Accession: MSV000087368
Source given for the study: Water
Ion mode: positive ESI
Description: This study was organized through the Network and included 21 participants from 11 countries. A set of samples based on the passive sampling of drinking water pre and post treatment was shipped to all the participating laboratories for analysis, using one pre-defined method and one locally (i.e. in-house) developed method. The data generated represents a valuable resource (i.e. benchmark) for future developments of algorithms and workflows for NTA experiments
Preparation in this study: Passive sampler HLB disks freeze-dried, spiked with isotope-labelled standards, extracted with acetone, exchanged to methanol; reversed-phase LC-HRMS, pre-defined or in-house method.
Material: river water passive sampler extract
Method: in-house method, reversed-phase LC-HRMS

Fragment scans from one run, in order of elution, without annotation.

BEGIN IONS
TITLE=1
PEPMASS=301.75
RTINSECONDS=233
56.049 8
60.044 4
74.059 9
75.063 1
86.059 14
87.062 3
88.038 7
89.040 1
89.042 1
102.054 4
103.056 1
104.069 2
114.054 14
115.056 4
132.065 100
133.067 32
134.068 3
160.059 77
161.062 30
162.063 4
293.099 1
294.100 2
END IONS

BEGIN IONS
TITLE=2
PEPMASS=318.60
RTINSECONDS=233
169.054 14
182.041 6
182.044 3
183.067 3
185.044 3
213.045 97
214.046 7
214.054 3
227.055 3
227.059 3
227.063 2
231.053 6
243.051 10
243.055 10
255.049 2
257.069 3
257.074 3
257.080 3
271.050 74
272.047 4
272.054 5
272.066 2
289.058 5
299.044 13
315.077 79
316.080 7
316.092 2
317.054 100
END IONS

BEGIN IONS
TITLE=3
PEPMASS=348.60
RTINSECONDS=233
112.097 66
113.107 100
153.009 19
187.049 39
187.052 38
195.021 21
197.032 31
197.038 28
199.016 27
207.043 21
215.029 32
215.033 53
215.041 34
215.045 30
225.049 18
258.024 32
258.031 44
259.029 28
259.033 19
261.037 29
269.038 27
287.050 20
302.015 24
303.021 52
305.019 19
305.024 29
331.051 18
347.015 56
END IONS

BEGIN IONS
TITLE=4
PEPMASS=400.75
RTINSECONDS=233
149.020 6
160.057 7
207.039 7
225.054 10
250.990 12
269.004 21
287.050 10
287.062 9
311.011 10
326.985 13
327.079 7
331.039 18
355.003 100
356.001 10
357.030 8
370.970 17
370.981 14
373.009 17
380.963 7
388.982 15
END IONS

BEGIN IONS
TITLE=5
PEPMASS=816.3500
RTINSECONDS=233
331.041 13
347.018 74
348.023 13
349.021 31
351.015 13
647.090 100
648.105 24
661.082 15
663.055 40
663.073 42
664.067 15
665.052 13
665.070 18
676.045 14
677.057 19
679.064 13
687.026 22
692.032 14
693.033 15
695.015 17
701.009 20
716.982 36
716.997 31
730.981 13
746.953 13
END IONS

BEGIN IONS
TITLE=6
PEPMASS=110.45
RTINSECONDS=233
53.037 4
54.946 3
55.053 3
55.933 37
56.050 10
56.941 54
57.934 11
58.064 100
59.072 34
59.928 4
59.930 3
60.043 3
60.983 3
60.986 3
68.981 3
70.064 5
72.936 39
74.058 4
74.060 4
77.037 3
78.031 3
80.048 8
81.934 3
81.937 3
84.958 4
97.967 9
97.970 8
100.931 4
END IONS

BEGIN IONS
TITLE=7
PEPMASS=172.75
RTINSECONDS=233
55.933 4
56.049 100
56.941 17
56.965 5
58.062 5
58.064 5
60.043 8
70.064 9
72.936 4
74.059 10
85.075 3
86.058 16
88.037 6
97.074 7
97.966 14
97.968 15
102.054 29
107.046 5
110.033 9
114.054 9
129.064 4
132.065 15
132.072 4
135.028 17
135.041 4
152.054 9
160.057 4
160.061 4
END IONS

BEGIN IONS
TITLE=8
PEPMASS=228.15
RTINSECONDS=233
56.049 97
58.062 5
58.064 4
60.043 10
72.080 4
74.059 16
74.062 9
86.058 21
88.037 11
91.051 4
93.069 6
93.072 5
102.054 97
103.055 4
107.046 4
114.052 22
116.069 7
130.047 6
130.051 5
132.064 100
133.064 5
133.067 4
143.079 4
160.057 67
161.061 5
165.053 4
189.086 11
224.124 4
END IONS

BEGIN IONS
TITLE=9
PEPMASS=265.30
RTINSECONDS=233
56.045 9
56.049 25
58.062 9
58.064 9
58.066 11
60.043 13
74.056 11
74.059 11
86.059 13
88.036 12
102.049 9
102.052 9
102.054 9
102.055 9
108.080 9
113.965 9
114.054 21
125.070 9
130.048 44
130.053 20
130.082 13
130.085 13
130.088 20
132.065 100
160.059 92
160.063 50
161.061 11
162.062 9
END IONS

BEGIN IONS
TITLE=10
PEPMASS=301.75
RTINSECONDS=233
56.049 7
60.043 5
74.059 10
75.063 2
86.059 13
87.062 2
88.038 7
102.054 4
104.066 1
114.054 16
115.056 4
132.065 100
133.067 31
134.068 3
160.059 81
161.062 34
162.063 4
248.093 1
293.097 1
294.097 2
294.102 2
END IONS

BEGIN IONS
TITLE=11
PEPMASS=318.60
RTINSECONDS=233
169.054 14
182.037 4
182.041 6
183.069 3
185.046 3
185.051 2
199.061 2
213.045 100
214.048 7
214.052 4
227.050 2
227.059 3
231.053 7
243.049 8
243.055 10
257.069 3
257.074 3
271.050 73
272.052 6
272.056 5
289.058 6
299.041 11
299.051 9
300.047 2
315.080 77
316.075 5
316.080 7
317.056 94
END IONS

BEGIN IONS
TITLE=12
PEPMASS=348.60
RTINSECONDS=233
112.098 45
112.101 38
113.104 100
113.107 92
153.009 26
171.020 23
187.052 47
195.017 23
197.034 41
197.040 29
199.012 27
207.041 33
207.047 23
215.031 36
215.035 27
215.041 34
215.047 32
225.051 23
225.058 25
258.027 31
259.031 24
261.039 23
269.036 22
269.041 30
303.026 56
305.026 25
347.013 53
347.018 54
END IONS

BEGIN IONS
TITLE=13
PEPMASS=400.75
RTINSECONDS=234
268.992 9
268.999 17
269.006 14
269.045 8
287.047 7
287.054 16
287.059 7
311.006 12
311.011 8
326.975 10
326.982 13
326.987 19
326.992 13
331.041 15
331.046 12
354.993 45
354.998 100
355.008 65
355.016 24
355.996 7
356.006 9
370.962 8
370.968 14
370.973 10
370.981 11
373.007 16
373.015 9
388.990 8
END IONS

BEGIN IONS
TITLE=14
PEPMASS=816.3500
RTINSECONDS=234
331.046 16
347.013 100
348.023 15
349.003 15
349.016 29
585.022 13
647.098 87
648.094 33
661.075 15
663.062 45
664.075 20
665.070 18
676.052 24
677.042 17
677.060 15
685.040 14
687.007 17
688.027 12
692.017 13
693.011 12
693.033 18
701.005 15
716.993 16
746.941 13
END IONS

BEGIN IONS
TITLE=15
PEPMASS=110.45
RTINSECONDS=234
53.038 5
53.938 3
54.946 4
55.933 35
56.049 14
56.941 53
57.934 14
58.064 100
58.941 2
59.072 24
59.929 4
59.931 3
60.043 3
60.985 3
65.037 2
70.065 4
70.942 2
72.936 39
74.059 4
74.061 3
77.036 2
78.033 2
80.047 6
81.937 4
84.958 4
97.966 6
98.962 2
100.932 3
END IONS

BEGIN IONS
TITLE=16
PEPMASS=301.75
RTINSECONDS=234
56.049 7
60.044 5
74.059 10
75.063 1
86.059 15
87.062 2
88.038 8
89.041 1
102.054 4
104.071 2
114.054 17
115.056 5
115.059 3
132.065 100
133.067 33
134.069 3
160.059 78
161.062 28
162.064 3
293.094 1
293.099 1
294.093 1
294.100 2
END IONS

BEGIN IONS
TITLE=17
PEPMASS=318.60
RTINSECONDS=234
169.052 12
169.063 2
182.039 5
183.063 2
183.067 2
183.071 3
185.048 2
213.043 89
214.044 6
214.050 4
227.059 3
227.063 3
231.051 7
243.053 9
257.072 3
257.076 3
271.048 65
272.050 5
272.059 3
289.056 4
289.061 4
289.068 3
299.044 11
299.056 3
315.080 63
316.083 7
316.088 6
317.057 100
END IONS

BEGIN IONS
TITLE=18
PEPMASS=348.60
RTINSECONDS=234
112.097 63
113.107 100
153.007 20
187.051 42
187.055 29
195.021 21
197.036 25
197.040 23
199.010 20
199.018 29
212.022 23
215.029 26
215.037 27
215.042 34
215.048 25
225.054 23
258.027 33
258.031 33
258.036 24
259.031 24
261.033 25
302.021 27
303.027 67
303.036 19
342.010 20
347.010 34
347.016 42
347.021 40
END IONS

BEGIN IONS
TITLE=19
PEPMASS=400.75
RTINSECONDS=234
73.045 13
160.063 7
207.041 7
225.054 12
238.999 7
251.037 7
268.997 23
269.048 10
287.048 18
287.057 18
311.014 16
326.988 23
327.079 8
331.042 25
339.023 7
344.994 12
355.001 100
356.009 15
370.955 7
370.968 24
371.967 7
373.010 22
380.966 9
388.979 7
END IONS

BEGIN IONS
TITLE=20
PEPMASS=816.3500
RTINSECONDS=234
331.049 27
347.018 97
348.018 17
349.014 32
585.030 20
647.095 100
648.088 27
648.102 29
663.063 47
664.061 20
665.078 18
676.042 21
677.043 28
679.042 16
685.033 23
687.011 16
687.037 24
691.999 14
693.023 13
695.016 14
701.025 17
716.979 19
717.995 19
730.963 14
END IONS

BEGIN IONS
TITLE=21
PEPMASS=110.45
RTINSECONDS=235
51.022 3
53.038 5
54.945 4
55.052 3
55.933 39
56.049 13
56.941 67
57.934 10
57.939 2
58.064 100
59.072 28
59.929 5
60.983 3
60.985 3
65.037 3
68.981 3
70.063 3
70.066 4
70.939 2
72.936 40
74.059 7
78.034 3
80.048 6
81.936 6
84.958 3
97.966 7
98.960 3
100.932 3
END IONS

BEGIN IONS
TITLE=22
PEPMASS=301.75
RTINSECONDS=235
56.049 7
60.043 4
74.059 9
75.061 1
86.059 12
87.062 3
88.038 7
89.042 1
102.054 4
103.058 1
104.069 2
104.072 1
114.054 15
115.056 5
132.065 100
133.067 27
134.069 3
160.059 68
161.062 31
162.064 4
294.100 2
END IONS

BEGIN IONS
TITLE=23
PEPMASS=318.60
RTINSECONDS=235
169.052 15
182.041 6
182.044 5
183.069 3
185.046 2
185.050 3
213.043 100
214.042 4
214.048 5
227.057 4
227.063 3
231.051 8
243.051 10
243.062 4
255.056 3
257.072 3
257.076 3
271.048 76
272.052 6
272.059 4
289.051 4
289.061 5
299.039 11
315.080 79
316.075 6
316.083 7
317.054 98
317.079 3
END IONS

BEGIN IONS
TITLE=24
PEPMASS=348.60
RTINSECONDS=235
112.097 50
113.105 100
153.007 22
187.049 48
195.020 20
197.028 18
197.034 34
199.014 29
199.018 25
207.043 22
215.031 37
215.035 29
215.046 41
225.050 24
243.003 20
258.025 28
258.029 40
259.034 20
259.040 21
302.021 21
303.019 36
303.027 50
305.024 26
331.062 18
331.070 19
347.010 39
347.018 39
347.023 45
END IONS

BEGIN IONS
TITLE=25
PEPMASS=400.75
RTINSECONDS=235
73.044 8
160.064 8
207.039 13
207.049 9
254.989 8
268.997 21
269.041 14
287.059 14
294.967 8
311.016 13
326.982 41
327.076 9
327.983 8
331.047 20
352.964 8
355.004 100
355.025 15
356.009 17
369.121 8
370.974 31
371.977 8
373.010 17
385.033 8
388.985 8
396.024 8
END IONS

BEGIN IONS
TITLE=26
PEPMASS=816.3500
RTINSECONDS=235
331.042 26
347.013 67
348.021 13
349.017 20
351.010 15
647.009 11
647.048 11
647.091 100
648.095 22
663.059 32
663.073 35
664.075 11
665.060 15
676.046 12
677.050 14
685.041 11
687.030 18
693.034 15
696.019 10
701.017 20
716.972 18
716.990 18
730.971 13
746.957 12
END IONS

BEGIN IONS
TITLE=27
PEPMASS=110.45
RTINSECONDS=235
53.037 4
53.039 3
54.945 3
55.933 42
56.049 12
56.941 44
57.934 11
57.937 6
58.064 100
59.072 33
59.930 7
60.984 3
60.987 3
65.038 3
70.065 4
70.939 3
72.080 2
72.935 35
72.937 38
74.059 3
77.039 2
78.034 4
80.048 5
81.936 4
84.958 5
91.051 2
97.967 6
100.929 2
END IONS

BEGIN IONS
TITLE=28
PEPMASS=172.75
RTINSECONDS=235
55.933 4
56.049 100
56.941 25
58.027 3
58.064 6
60.045 7
70.063 9
72.935 7
72.937 5
74.059 11
83.058 4
86.058 16
88.037 7
88.040 5
97.074 7
97.967 23
102.054 32
107.046 3
110.034 8
114.054 8
126.966 4
129.064 4
132.064 15
135.029 18
135.033 15
135.037 7
152.055 13
160.057 3
END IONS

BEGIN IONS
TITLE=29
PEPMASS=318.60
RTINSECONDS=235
169.054 18
182.039 5
182.041 5
182.045 5
183.069 3
183.073 2
185.048 3
213.045 99
214.044 6
227.059 3
231.051 5
231.056 8
231.062 3
243.058 9
257.069 3
257.074 4
271.048 71
272.050 6
272.052 6
272.057 4
289.059 5
289.063 6
299.044 13
315.080 74
316.075 6
316.085 7
316.090 4
317.057 100
END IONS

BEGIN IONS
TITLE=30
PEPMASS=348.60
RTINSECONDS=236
112.098 41
113.105 100
113.111 29
187.049 35
197.034 25
197.036 25
197.042 20
199.014 25
207.039 18
215.031 27
215.035 27
215.042 32
215.050 18
225.050 24
258.029 37
259.027 18
259.031 23
259.038 23
287.052 21
302.018 24
303.027 50
303.032 38
305.022 21
305.027 21
331.067 20
347.010 38
347.016 37
347.021 37
END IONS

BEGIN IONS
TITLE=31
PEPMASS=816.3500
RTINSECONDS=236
331.044 17
345.018 14
347.013 100
348.015 14
349.019 25
351.013 21
647.027 19
647.102 79
648.081 17
648.106 16
663.063 61
664.065 14
665.056 15
676.035 27
677.072 19
685.033 19
687.026 18
693.019 21
695.009 15
715.000 13
716.972 21
716.991 23
730.959 17
730.978 25
746.942 17
END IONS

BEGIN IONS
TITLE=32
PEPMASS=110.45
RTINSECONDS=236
51.023 3
53.038 4
53.938 2
54.946 3
55.052 3
55.933 43
56.049 10
56.941 52
56.965 3
57.933 14
58.064 100
58.942 2
59.072 29
59.929 5
60.984 3
70.065 5
70.939 4
72.936 56
74.059 4
77.036 3
78.034 3
80.046 5
80.048 8
80.052 3
81.935 4
84.958 4
84.961 2
97.967 6
END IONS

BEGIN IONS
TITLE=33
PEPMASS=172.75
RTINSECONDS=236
56.049 100
56.941 22
56.946 7
56.961 6
56.964 4
58.063 6
58.065 5
60.043 8
70.063 9
72.936 8
72.938 4
74.059 12
86.058 19
88.037 6
97.073 7
97.077 5
97.967 22
102.054 34
110.033 11
114.052 9
114.055 7
129.067 4
132.064 14
135.029 21
135.037 6
135.042 5
152.052 12
160.057 4
END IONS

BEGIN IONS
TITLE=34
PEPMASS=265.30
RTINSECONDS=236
56.049 42
56.053 7
57.068 7
58.061 7
74.059 15
84.957 10
84.960 10
86.058 24
86.062 10
88.035 10
88.038 12
102.051 10
113.959 10
114.051 12
114.054 18
114.057 10
130.047 38
130.079 10
130.082 15
130.087 25
132.064 90
156.885 10
160.056 100
160.059 100
164.871 14
172.865 10
176.069 10
200.864 10
END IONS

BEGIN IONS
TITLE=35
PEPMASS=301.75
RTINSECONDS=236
56.049 7
60.043 5
74.059 9
75.061 1
86.059 12
87.061 2
88.038 7
89.040 1
102.052 4
103.056 1
104.069 2
114.054 14
115.056 4
132.064 100
133.067 31
134.069 3
160.059 66
161.062 30
162.064 4
293.094 1
294.098 2
END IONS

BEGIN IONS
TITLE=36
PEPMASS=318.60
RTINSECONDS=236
169.054 16
182.039 5
182.043 5
182.048 2
183.071 3
185.048 4
213.043 98
214.046 6
214.055 4
227.059 3
227.063 3
227.068 3
231.054 6
231.060 5
243.053 12
257.074 4
271.050 68
272.052 6
289.059 6
289.066 5
299.042 10
299.049 8
315.078 68
316.068 2
316.075 6
316.080 6
316.085 6
317.057 100
END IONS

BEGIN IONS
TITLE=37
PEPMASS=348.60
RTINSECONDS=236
112.097 74
112.103 26
113.107 100
187.049 44
187.053 45
195.020 22
197.036 42
199.014 38
215.027 23
215.033 37
215.037 29
215.044 26
258.022 20
258.027 56
258.034 19
259.029 19
259.034 27
259.040 20
269.041 27
302.016 21
302.021 24
303.024 50
303.029 58
305.032 21
331.070 20
347.010 36
347.016 48
347.021 44
END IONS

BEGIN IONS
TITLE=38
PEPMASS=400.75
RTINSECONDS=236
73.046 11
225.054 10
269.000 21
269.004 21
269.048 13
287.050 23
287.057 21
287.062 15
311.011 13
326.972 11
326.980 30
326.990 28
331.031 13
331.039 24
331.047 33
331.052 19
339.965 11
355.001 100
355.006 97
355.996 12
356.012 12
370.960 11
370.968 17
370.976 14
370.982 20
370.987 11
373.012 17
373.021 18
END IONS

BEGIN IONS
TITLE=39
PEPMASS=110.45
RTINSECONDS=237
53.037 3
53.938 3
54.946 4
55.934 47
56.049 9
56.941 78
57.933 14
57.940 3
58.064 100
58.943 3
59.072 29
59.929 5
60.984 3
70.063 3
70.066 3
71.929 3
72.936 32
74.059 3
78.034 3
80.047 5
80.050 5
81.936 7
84.961 3
86.059 4
94.065 3
97.969 9
97.971 4
100.932 4
END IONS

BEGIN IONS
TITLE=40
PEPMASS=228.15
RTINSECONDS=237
56.049 100
58.064 7
60.043 8
74.058 14
77.038 4
79.052 5
79.054 4
86.059 18
88.036 8
88.039 9
91.050 5
91.054 4
93.068 8
102.054 77
103.055 4
113.962 4
114.051 15
114.054 16
116.066 5
121.063 4
130.047 6
132.064 91
133.068 5
160.056 34
160.059 51
165.053 6
189.084 10
189.088 10
END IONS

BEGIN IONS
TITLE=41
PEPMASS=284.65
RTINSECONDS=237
56.049 9
60.044 10
74.059 19
86.059 27
88.039 19
101.047 1
102.054 11
104.069 4
114.054 48
115.056 1
132.067 100
133.068 5
160.061 75
160.070 44
161.063 3
247.091 4
END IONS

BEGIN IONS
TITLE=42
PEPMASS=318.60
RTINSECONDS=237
169.054 16
182.039 6
183.065 3
185.046 3
199.062 2
213.043 93
214.047 6
215.050 2
227.057 4
231.054 8
243.054 13
255.050 2
257.072 4
271.048 76
272.050 7
273.051 3
289.057 5
299.044 18
300.050 2
315.080 77
316.086 10
317.057 100
END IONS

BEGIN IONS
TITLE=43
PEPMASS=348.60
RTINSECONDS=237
112.095 27
112.098 36
112.101 26
113.105 100
187.049 40
195.020 24
197.036 27
199.014 16
207.045 23
215.034 27
215.046 27
217.027 16
225.052 24
225.058 17
258.032 22
259.018 16
259.041 16
261.042 15
269.044 19
285.018 21
287.053 19
303.022 55
303.034 21
305.025 18
331.073 21
342.016 16
347.011 34
347.016 43
END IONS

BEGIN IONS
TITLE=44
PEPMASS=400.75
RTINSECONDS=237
73.045 9
160.058 9
225.054 10
267.019 9
269.000 27
269.039 9
284.975 11
287.055 13
311.012 12
324.983 9
326.985 31
327.079 11
331.047 26
339.023 9
344.987 9
352.967 9
355.001 100
356.005 18
369.135 9
370.971 32
373.002 15
380.964 10
384.964 10
388.991 14
END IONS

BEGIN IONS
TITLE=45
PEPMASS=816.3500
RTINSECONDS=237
303.020 17
331.045 26
347.019 100
348.018 18
349.017 27
351.013 19
647.092 99
648.085 21
648.103 26
661.091 28
663.067 53
665.086 21
677.047 38
679.047 20
685.049 25
687.012 20
693.020 26
701.015 22
716.999 33
730.979 20
746.950 24
END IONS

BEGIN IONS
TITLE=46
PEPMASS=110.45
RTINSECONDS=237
53.039 3
53.938 3
54.946 3
55.053 3
55.934 43
56.050 11
56.941 57
57.934 15
57.939 3
58.064 100
59.072 30
59.929 5
60.986 3
67.933 3
70.063 4
70.939 3
72.936 57
74.058 3
77.036 3
78.030 2
78.033 3
78.036 4
80.048 9
81.936 5
81.940 3
84.959 4
97.967 5
97.973 3
END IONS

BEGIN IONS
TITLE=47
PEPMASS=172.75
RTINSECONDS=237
55.933 5
56.049 100
56.941 38
58.064 7
60.044 7
70.063 10
72.935 8
72.937 7
74.059 14
80.047 4
86.059 17
88.039 7
97.073 8
97.969 26
98.959 4
100.931 5
102.053 27
110.033 8
114.052 9
126.964 4
129.062 4
132.064 16
135.028 17
135.039 9
135.044 5
152.054 12
152.057 9
160.058 6
END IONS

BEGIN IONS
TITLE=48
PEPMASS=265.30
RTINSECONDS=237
56.049 13
56.051 12
58.062 12
70.066 9
72.937 9
74.059 14
84.040 9
86.057 12
86.059 9
86.061 9
88.043 9
102.054 12
104.066 9
114.052 13
114.057 13
130.042 11
130.045 21
130.048 31
130.052 20
130.055 13
130.085 20
130.090 9
132.065 100
156.892 9
160.058 88
160.063 38
160.066 26
200.870 15
END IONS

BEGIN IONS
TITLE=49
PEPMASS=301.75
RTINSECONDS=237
56.049 7
60.043 5
74.059 8
75.062 2
86.059 14
87.063 2
88.037 6
89.041 1
102.054 4
103.056 1
104.068 2
104.071 2
114.054 16
115.058 5
132.064 100
133.068 34
134.069 3
160.059 74
161.063 32
162.064 4
293.100 1
294.098 2
END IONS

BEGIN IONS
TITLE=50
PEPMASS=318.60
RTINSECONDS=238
169.054 16
169.058 13
182.043 8
183.067 4
183.071 3
185.050 3
185.054 3
213.045 100
214.040 4
214.047 7
214.055 4
227.059 4
231.054 8
231.058 7
231.064 4
243.051 13
243.056 9
257.074 6
271.048 81
272.052 7
289.054 3
289.061 7
289.066 5
299.047 14
315.078 79
316.083 8
316.091 5
317.057 100
END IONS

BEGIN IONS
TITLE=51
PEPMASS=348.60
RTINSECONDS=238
112.095 46
112.098 62
113.107 100
171.022 25
187.049 41
187.053 63
197.033 31
199.014 29
199.018 32
207.041 26
207.045 21
215.027 28
215.032 37
215.038 32
215.042 47
215.048 41
225.054 27
258.029 36
259.025 26
259.032 22
259.036 30
269.044 23
303.025 57
303.029 52
303.039 21
305.027 23
305.032 25
347.016 47
END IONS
